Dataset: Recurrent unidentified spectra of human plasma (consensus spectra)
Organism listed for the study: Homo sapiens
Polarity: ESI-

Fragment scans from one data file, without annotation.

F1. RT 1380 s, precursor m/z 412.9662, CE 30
168.9891; 100.0
395.2799; 54.4
218.9860; 22.7
118.9924; 14.9
377.2695; 6.5
171.1024; 5.0
368.9760; 4.6
369.3007; 3.0
223.1702; 2.9
96.9600; 2.9

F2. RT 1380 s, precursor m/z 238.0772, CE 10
238.0772; 100.0
157.0657; 1.4
195.1753; 0.9
195.1025; 0.7

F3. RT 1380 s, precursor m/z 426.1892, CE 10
426.1889; 100.0
201.1128; 6.7
367.1156; 2.6

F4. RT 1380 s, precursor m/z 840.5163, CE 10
347.1988; 100.0
321.1472; 12.9
840.5159; 10.5
348.2021; 8.9
478.2927; 8.7
311.2223; 6.4
528.2858; 2.3

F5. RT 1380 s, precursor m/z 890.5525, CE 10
409.2352; 100.0
890.5514; 8.3
410.2387; 7.8
347.1988; 7.1
311.2219; 2.6

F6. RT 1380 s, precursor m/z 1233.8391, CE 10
476.2776; 100.0
477.2812; 13.2

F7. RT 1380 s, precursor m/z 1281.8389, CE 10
524.2774; 100.0
525.2810; 14.7

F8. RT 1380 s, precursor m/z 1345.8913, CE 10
588.3298; 100.0
528.3090; 21.8
802.5591; 21.6
589.3333; 15.7
803.5619; 4.4
529.3125; 3.1
742.5367; 2.6

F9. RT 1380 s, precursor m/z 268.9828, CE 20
268.9827; 100.0
126.9044; 62.4
118.9920; 30.7
225.1853; 4.4
200.8804; 4.0
189.0551; 3.3
89.0238; 2.1

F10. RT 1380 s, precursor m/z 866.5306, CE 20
347.1993; 100.0
311.2226; 47.4
504.3089; 28.4
279.2328; 21.9
348.2024; 9.5
323.1630; 7.6
312.2262; 4.4
505.3125; 4.2
329.2330; 2.4
315.2541; 2.2

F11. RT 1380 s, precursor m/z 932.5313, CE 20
413.1997; 100.0
414.2032; 12.6
389.2695; 5.2

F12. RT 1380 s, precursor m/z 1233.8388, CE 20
476.2776; 100.0
279.2327; 74.9
477.2812; 13.5
280.2362; 7.6
214.0481; 2.2

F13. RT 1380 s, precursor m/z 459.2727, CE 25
459.2723; 100.0
391.2853; 21.4
152.9962; 6.4
392.2887; 4.1
413.2674; 2.0
78.9592; 1.0
153.9993; 0.6

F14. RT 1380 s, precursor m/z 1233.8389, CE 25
279.2328; 100.0
476.2776; 21.7
280.2363; 10.1
214.0482; 3.1
477.2818; 2.7

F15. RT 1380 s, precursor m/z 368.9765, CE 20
168.9892; 100.0
368.9763; 86.1
218.9860; 27.2
118.9924; 5.8
169.9925; 2.2

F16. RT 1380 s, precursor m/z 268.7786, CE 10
268.7786; 100.0
225.1854; 1.1
221.8418; 1.0
200.8805; 0.9

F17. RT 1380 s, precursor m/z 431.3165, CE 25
431.3161; 100.0
152.9958; 2.0
78.9590; 0.6

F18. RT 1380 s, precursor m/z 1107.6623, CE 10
564.3301; 100.0
588.3300; 91.5
528.3090; 16.3
504.3092; 15.5
565.3335; 14.6
589.3333; 14.2
321.1470; 2.6

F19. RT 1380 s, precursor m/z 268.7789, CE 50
126.9048; 100.0
268.7787; 65.7
225.1858; 3.5
118.9924; 3.0
189.0554; 2.6
172.8857; 2.2

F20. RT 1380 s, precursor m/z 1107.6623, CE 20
504.3090; 100.0
528.3089; 93.9
303.2328; 26.8
279.2328; 19.9
529.3122; 13.5
505.3123; 12.8
564.3299; 9.3
588.3300; 7.1
321.1471; 2.9
304.2361; 2.4

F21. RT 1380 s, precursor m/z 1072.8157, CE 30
315.2541; 100.0
279.2331; 13.8
316.2575; 7.9
255.2331; 4.6
313.2388; 4.1

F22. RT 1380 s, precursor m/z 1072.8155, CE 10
315.2539; 100.0
316.2573; 7.5
742.5381; 3.4
313.2383; 2.4

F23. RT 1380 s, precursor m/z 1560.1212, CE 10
802.5591; 100.0
803.5624; 33.1
742.5377; 12.4
743.5420; 3.5

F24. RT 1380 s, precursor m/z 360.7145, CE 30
360.7142; 100.0
126.9044; 25.2
157.0112; 2.1
89.0238; 1.9
78.9583; 1.0
317.2113; 1.0
317.2483; 0.7
112.9848; 0.7
174.9552; 0.6
203.9032; 0.6

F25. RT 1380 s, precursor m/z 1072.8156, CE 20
315.2541; 100.0
316.2575; 8.1
279.2331; 4.4
313.2388; 2.7

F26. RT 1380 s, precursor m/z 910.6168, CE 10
910.6164; 100.0
504.3092; 100.0
391.2854; 38.8
505.3126; 13.7
392.2886; 4.3

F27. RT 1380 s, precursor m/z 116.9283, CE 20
116.9283; 100.0
99.9256; 11.8
73.0293; 1.5
71.0499; 1.0
90.0095; 0.7

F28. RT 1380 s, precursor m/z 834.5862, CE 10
315.2541; 100.0
834.5863; 13.6
504.3092; 12.9
316.2576; 9.8

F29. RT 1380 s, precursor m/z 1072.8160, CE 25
315.2538; 100.0
279.2327; 9.6
316.2571; 7.4
313.2385; 3.4
255.2327; 3.2

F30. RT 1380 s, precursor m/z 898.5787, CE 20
112.9848; 100.0

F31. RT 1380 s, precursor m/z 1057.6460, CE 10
564.3302; 100.0
538.3145; 91.2
504.3093; 20.6
565.3336; 16.0
478.2937; 15.6
539.3183; 12.5
505.3126; 2.9
299.1866; 2.1

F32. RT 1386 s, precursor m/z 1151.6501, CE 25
112.9855; 100.0
504.3093; 11.8
290.0879; 10.8
279.2328; 7.3
89.0243; 7.2
449.2536; 3.2
87.0086; 2.4
450.2577; 2.1

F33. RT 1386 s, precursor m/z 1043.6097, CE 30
303.2334; 100.0
196.0387; 18.3
279.2335; 12.3
500.2781; 11.0
304.2369; 9.0
259.2437; 7.8
214.0492; 5.3
327.2333; 3.9
283.2436; 2.1
140.0125; 2.0

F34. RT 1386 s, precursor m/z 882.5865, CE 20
315.2540; 100.0
316.2575; 8.8
552.3093; 5.9
327.2332; 3.4

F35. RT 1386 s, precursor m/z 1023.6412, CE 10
504.3088; 100.0
505.3124; 11.0
1023.6396; 2.3

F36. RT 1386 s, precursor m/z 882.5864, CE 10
315.2539; 100.0
552.3089; 14.5
882.5851; 11.9
316.2573; 8.3

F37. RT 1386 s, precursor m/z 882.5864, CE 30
315.2539; 100.0
316.2575; 8.9
327.2330; 5.9
283.2433; 2.9

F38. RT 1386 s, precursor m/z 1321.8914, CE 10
564.3298; 100.0
802.5591; 22.3
504.3090; 19.1
565.3334; 15.3
803.5624; 5.6
742.5371; 2.6
505.3122; 2.1

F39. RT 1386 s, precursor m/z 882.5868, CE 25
315.2539; 100.0
316.2574; 8.5
327.2330; 6.6
552.3093; 2.7
283.2432; 2.0

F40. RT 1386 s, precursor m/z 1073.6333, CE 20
504.3097; 100.0
505.3131; 12.7
279.2336; 6.2
554.3022; 5.1
529.3129; 2.8
528.3101; 2.4

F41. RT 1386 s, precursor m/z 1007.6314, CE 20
466.2939; 100.0
526.3165; 13.0
467.2973; 12.5
241.2176; 4.6
525.2814; 3.6
524.2785; 2.5

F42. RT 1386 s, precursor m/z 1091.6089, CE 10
524.2773; 100.0
525.2811; 13.9

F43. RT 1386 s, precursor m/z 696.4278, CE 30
382.1812; 100.0
315.2536; 52.3
394.1448; 19.4
536.2806; 18.2
240.0456; 15.9
256.0405; 14.1
383.1835; 13.7
398.1756; 11.4
381.1727; 10.7
380.1649; 9.1

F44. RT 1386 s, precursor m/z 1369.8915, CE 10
612.3298; 100.0
802.5592; 24.3
552.3088; 22.8
613.3332; 17.1
803.5622; 6.3
553.3123; 3.5
742.5379; 3.4

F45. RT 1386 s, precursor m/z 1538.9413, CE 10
500.2777; 100.0
476.2777; 59.8
564.3299; 46.0
565.3330; 13.8
501.2818; 12.4
504.3090; 12.3
1019.6088; 9.8
588.3296; 8.8
477.2818; 7.5
505.3123; 3.4

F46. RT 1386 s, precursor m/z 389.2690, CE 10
389.2686; 100.0
389.1721; 4.6
389.2084; 1.4

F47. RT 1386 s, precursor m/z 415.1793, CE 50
116.9282; 100.0
100.9333; 38.4
181.0323; 25.6
209.0272; 16.0
99.9255; 15.0
279.2326; 9.6
237.0221; 9.5
84.9385; 7.3
117.9284; 6.9
80.9649; 6.6

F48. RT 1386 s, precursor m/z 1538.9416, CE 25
500.2778; 100.0
303.2328; 97.6
476.2778; 83.4
279.2328; 73.0
504.3092; 29.0
501.2814; 13.8
196.0379; 13.1
477.2813; 10.9
304.2363; 10.0
280.2362; 8.0

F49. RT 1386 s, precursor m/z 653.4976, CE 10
653.4965; 100.0
315.2536; 16.3
336.2257; 8.2
337.2359; 7.7
335.2223; 7.0
316.2568; 6.4
317.2593; 1.4
318.2148; 0.9

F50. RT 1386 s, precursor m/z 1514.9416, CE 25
476.2777; 100.0
279.2327; 65.3
477.2813; 12.7
196.0378; 5.4
280.2363; 5.4

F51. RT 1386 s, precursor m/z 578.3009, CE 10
528.3085; 100.0
578.3018; 73.1
529.3119; 15.5
96.9597; 2.3

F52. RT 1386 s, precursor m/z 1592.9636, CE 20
504.3089; 100.0
505.3122; 12.9
554.3012; 9.9
279.2328; 5.2

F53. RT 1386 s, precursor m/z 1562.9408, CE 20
500.2777; 100.0
501.2811; 22.4
476.2777; 19.7
303.2328; 15.8
477.2813; 3.9
524.2776; 2.9
304.2362; 2.7
279.2327; 2.1

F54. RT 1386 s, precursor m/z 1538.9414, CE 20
500.2777; 100.0
476.2777; 78.2
504.3091; 32.8
303.2327; 16.3
501.2811; 14.1
279.2327; 11.1
477.2813; 9.7
505.3125; 8.9
528.3088; 8.1
564.3304; 5.1

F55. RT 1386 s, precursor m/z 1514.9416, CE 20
476.2776; 100.0
477.2812; 12.2
279.2327; 9.8

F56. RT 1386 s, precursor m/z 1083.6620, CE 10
564.3297; 100.0
504.3089; 15.6
565.3333; 13.6

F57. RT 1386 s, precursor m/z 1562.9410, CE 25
500.2777; 100.0
303.2328; 92.1
476.2778; 22.0
279.2328; 16.1
501.2811; 12.9
196.0379; 9.7
304.2361; 9.7
214.0484; 3.6
259.2429; 3.5
524.2772; 3.1

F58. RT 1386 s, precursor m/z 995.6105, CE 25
279.2341; 100.0
477.2822; 70.2
476.2787; 66.9
280.2375; 63.4
478.2850; 20.4
196.0392; 10.6
281.2388; 7.9
214.0498; 3.5

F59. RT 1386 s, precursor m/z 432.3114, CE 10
432.3107; 100.0
432.2788; 8.1
431.3153; 2.7

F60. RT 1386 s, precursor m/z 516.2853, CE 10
466.2928; 100.0
516.2837; 69.9
467.2962; 18.4

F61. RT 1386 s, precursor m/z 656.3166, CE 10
112.9850; 100.0
137.0238; 3.6
135.9699; 2.7

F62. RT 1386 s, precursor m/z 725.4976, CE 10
409.2354; 100.0
410.2385; 12.1
315.2535; 3.1

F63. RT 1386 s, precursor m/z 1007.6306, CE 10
526.3149; 100.0
466.2940; 15.3
527.3184; 14.9
487.3273; 2.5
368.1485; 2.2
467.2980; 2.2
384.1437; 2.1

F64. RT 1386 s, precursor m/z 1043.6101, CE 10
476.2776; 100.0
500.2776; 92.8
524.2776; 8.0
1043.6096; 7.9
477.2809; 6.8
501.2814; 6.2

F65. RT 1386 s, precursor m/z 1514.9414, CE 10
476.2777; 100.0
995.6082; 11.8
477.2814; 11.1
996.6109; 3.2

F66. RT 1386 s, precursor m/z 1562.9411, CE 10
500.2777; 100.0
476.2779; 19.6
501.2817; 13.0
1019.6093; 5.7
1043.6096; 5.5
524.2772; 3.5
477.2809; 2.4

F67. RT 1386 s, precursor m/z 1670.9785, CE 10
112.9855; 100.0
632.3157; 32.9
564.3303; 12.8
608.3556; 4.5
633.3195; 4.1

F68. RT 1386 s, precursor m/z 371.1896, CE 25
371.1894; 100.0
370.1778; 0.7

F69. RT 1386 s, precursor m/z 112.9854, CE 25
68.9955; 100.0

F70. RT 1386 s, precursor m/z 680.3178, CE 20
112.9861; 100.0
476.2783; 5.0

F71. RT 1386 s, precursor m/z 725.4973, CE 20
409.2354; 100.0
152.9957; 12.0
410.2387; 11.7
279.2330; 8.3
315.2538; 4.0
305.2478; 2.4

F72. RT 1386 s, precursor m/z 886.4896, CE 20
367.1585; 100.0

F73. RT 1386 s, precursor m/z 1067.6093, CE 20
500.2777; 100.0
524.2776; 53.9
303.2328; 37.7
327.2328; 21.3
501.2814; 14.3
525.2802; 8.6
304.2364; 4.8
196.0378; 4.7
283.2429; 3.9
214.0483; 2.3

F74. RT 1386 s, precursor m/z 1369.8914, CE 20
552.3086; 100.0
742.5376; 20.0
279.2328; 16.9
553.3119; 16.6
327.2328; 14.6
255.2326; 5.5
743.5426; 4.7
612.3299; 4.1
283.2431; 2.3

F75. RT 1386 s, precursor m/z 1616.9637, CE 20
504.3090; 100.0
528.3089; 48.7
505.3122; 12.7
554.3011; 9.8
529.3119; 7.1
279.2327; 6.5
578.3016; 4.1
303.2327; 3.3

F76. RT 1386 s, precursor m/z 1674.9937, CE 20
528.3088; 100.0
529.3120; 14.2
116.9283; 11.5
588.3301; 11.3
303.2328; 9.9
504.3092; 5.5
552.3086; 4.1

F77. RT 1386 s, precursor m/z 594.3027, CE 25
112.9863; 100.0
328.2369; 10.5
418.2636; 9.8
525.2816; 5.4
327.2337; 5.2
594.2960; 5.0
284.2472; 4.4
526.2840; 3.8
329.2401; 3.8
196.0385; 3.1

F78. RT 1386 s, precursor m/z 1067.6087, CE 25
303.2328; 100.0
500.2776; 48.6
327.2327; 26.9
524.2775; 16.5
196.0380; 15.0
304.2363; 10.5
283.2428; 9.5
501.2803; 6.9
214.0484; 4.8
259.2431; 4.3

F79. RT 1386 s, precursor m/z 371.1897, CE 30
371.1895; 100.0
96.9602; 2.4

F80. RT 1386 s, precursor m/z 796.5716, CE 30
315.2537; 100.0
316.2571; 12.0
241.2170; 11.3
168.0428; 6.1
305.2484; 4.2
152.9955; 4.0
255.2327; 3.4
466.2936; 2.6
78.9588; 2.5
280.2360; 2.1

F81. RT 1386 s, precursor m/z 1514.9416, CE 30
279.2326; 100.0
476.2777; 30.2
280.2363; 9.1
196.0378; 9.0
477.2814; 4.0
214.0483; 2.2

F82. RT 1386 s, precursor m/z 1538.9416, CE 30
303.2327; 100.0
279.2327; 81.1
500.2777; 24.9
476.2778; 22.1
196.0378; 19.1
304.2362; 9.9
280.2362; 7.2
259.2430; 6.7
214.0485; 5.8
501.2810; 3.4

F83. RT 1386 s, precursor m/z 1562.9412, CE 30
303.2327; 100.0
500.2777; 23.6
279.2328; 23.3
196.0378; 15.0
304.2363; 10.5
259.2430; 6.6
476.2778; 6.4
214.0485; 4.2
501.2808; 3.5
280.2366; 2.2

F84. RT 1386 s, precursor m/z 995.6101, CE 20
476.2781; 100.0
279.2333; 28.1
477.2817; 11.8
280.2366; 2.2

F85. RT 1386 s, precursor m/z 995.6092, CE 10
476.2774; 100.0
477.2808; 11.1

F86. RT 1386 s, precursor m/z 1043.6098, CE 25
303.2334; 100.0
500.2782; 36.6
196.0386; 9.2
304.2368; 8.8
279.2333; 7.2
259.2436; 4.9
214.0491; 4.4
501.2817; 4.3
476.2783; 3.4
327.2336; 3.3

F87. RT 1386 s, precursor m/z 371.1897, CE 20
371.1895; 100.0
371.2782; 0.6
370.1777; 0.6

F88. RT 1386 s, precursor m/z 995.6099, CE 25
279.2332; 100.0
476.2781; 66.3
280.2367; 8.2
477.2816; 7.7
196.0384; 7.2
214.0489; 2.5

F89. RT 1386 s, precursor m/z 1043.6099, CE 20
500.2781; 100.0
303.2332; 47.0
501.2816; 12.0
476.2784; 7.8
524.2778; 5.8
304.2367; 4.1
327.2332; 2.9
196.0384; 2.9
279.2334; 2.5

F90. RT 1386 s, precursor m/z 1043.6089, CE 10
500.2772; 100.0
501.2806; 11.1
524.2772; 4.1
476.2773; 3.9

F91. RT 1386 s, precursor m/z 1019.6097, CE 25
303.2329; 100.0
500.2778; 36.2
279.2329; 24.5
476.2780; 12.1
304.2363; 9.2
196.0380; 7.6
214.0486; 4.4
501.2809; 4.3
259.2431; 4.1

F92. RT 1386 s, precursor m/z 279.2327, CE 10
279.2325; 100.0

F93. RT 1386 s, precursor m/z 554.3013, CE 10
504.3086; 100.0
554.3009; 86.8
505.3119; 18.4

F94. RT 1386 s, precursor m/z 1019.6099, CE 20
500.2778; 100.0
303.2329; 42.4
476.2779; 28.8
501.2812; 12.0
279.2329; 8.9
304.2362; 3.8
477.2815; 3.2
196.0379; 2.4

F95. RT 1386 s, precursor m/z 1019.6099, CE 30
303.2331; 100.0
279.2331; 32.9
196.0382; 11.5
304.2365; 9.0
500.2783; 8.2
259.2433; 7.5
214.0488; 5.1
476.2782; 3.1
280.2365; 2.6

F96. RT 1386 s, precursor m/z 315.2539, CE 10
315.2536; 100.0
314.2419; 1.8

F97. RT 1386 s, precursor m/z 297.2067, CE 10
297.2065; 100.0
229.0532; 1.0

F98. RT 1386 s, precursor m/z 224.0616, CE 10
224.0613; 100.0
223.1339; 2.1
223.2065; 1.6
223.1702; 1.1
223.0279; 0.7

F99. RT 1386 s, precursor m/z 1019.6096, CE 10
500.2774; 100.0
476.2774; 22.9
501.2807; 11.4
477.2810; 2.4

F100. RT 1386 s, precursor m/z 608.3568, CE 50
89.0250; 100.0
279.2333; 16.8
78.9596; 3.1
